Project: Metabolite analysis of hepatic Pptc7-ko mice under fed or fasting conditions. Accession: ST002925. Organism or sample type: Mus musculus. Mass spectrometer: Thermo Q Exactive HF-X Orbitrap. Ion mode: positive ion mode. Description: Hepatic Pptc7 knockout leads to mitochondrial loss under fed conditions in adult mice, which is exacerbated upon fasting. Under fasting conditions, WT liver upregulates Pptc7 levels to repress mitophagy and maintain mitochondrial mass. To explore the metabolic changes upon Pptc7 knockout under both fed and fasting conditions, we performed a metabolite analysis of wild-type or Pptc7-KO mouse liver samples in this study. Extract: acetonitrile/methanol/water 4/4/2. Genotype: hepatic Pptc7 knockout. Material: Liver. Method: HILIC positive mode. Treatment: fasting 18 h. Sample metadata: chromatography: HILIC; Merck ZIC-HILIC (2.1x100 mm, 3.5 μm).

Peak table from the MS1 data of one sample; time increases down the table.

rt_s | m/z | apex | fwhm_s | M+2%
35 | 254.2110 | 1.9e6 | 2 | -
35 | 230.1746 | 1.5e6 | 2 | -
35 | 500.3037 | 1.4e6 | 2 | -
35 | 602.5216 | 1.3e6 | 3 | -
35 | 210.1849 | 1.3e6 | 3 | -
35 | 227.2115 | 1.0e6 | 2 | -
35 | 181.0968 | 9.5e5 | 3 | -
35 | 347.2212 | 8.7e5 | 2 | -
35 | 121.1012 | 8.2e5 | 3 | -
35 | 511.2299 | 6.7e5 | 4 | -
35 | 839.5597 | 5.8e5 | 2 | -
35 | 906.5960 | 5.8e5 | 2 | -
35 | 514.2826 | 3.0e6 | 2 | -
35 | 531.3079 | 2.9e6 | 2 | -
35 | 344.2271 | 2.9e6 | 4 | -
35 | 482.2934 | 2.4e6 | 3 | -
35 | 299.1484 | 2.1e6 | 4 | -
35 | 388.2519 | 1.9e6 | 4 | -
35 | 432.2789 | 1.7e6 | 3 | -
35 | 649.5178 | 1.4e6 | 3 | -
35 | 476.3056 | 1.3e6 | 3 | -
35 | 478.2608 | 7.8e5 | 2 | -
35 | 774.5397 | 6.3e5 | 6 | -
35 | 314.1779 | 5.7e5 | 2 | -
36 | 818.5678 | 1.7e6 | 3 | -
36 | 778.5358 | 1.2e6 | 3 | -
36 | 327.2008 | 8.1e5 | 4 | -
36 | 525.2874 | 8.1e5 | 3 | -
36 | 569.3132 | 5.4e5 | 3 | -
36 | 256.1749 | 3.2e6 | 6 | -
36 | 283.1746 | 3.2e6 | 5 | -
36 | 714.5057 | 3.1e6 | 4 | -
36 | 812.5440 | 2.8e6 | 5 | -
36 | 724.5265 | 2.4e6 | 3 | 19
36 | 748.5264 | 2.3e6 | 3 | -
36 | 393.2088 | 1.7e6 | 3 | -
36 | 750.5403 | 1.3e6 | 3 | -
36 | 820.5829 | 1.3e6 | 2 | -
36 | 437.2338 | 1.1e6 | 2 | -
36 | 75.0446 | 1.0e6 | 5 | -
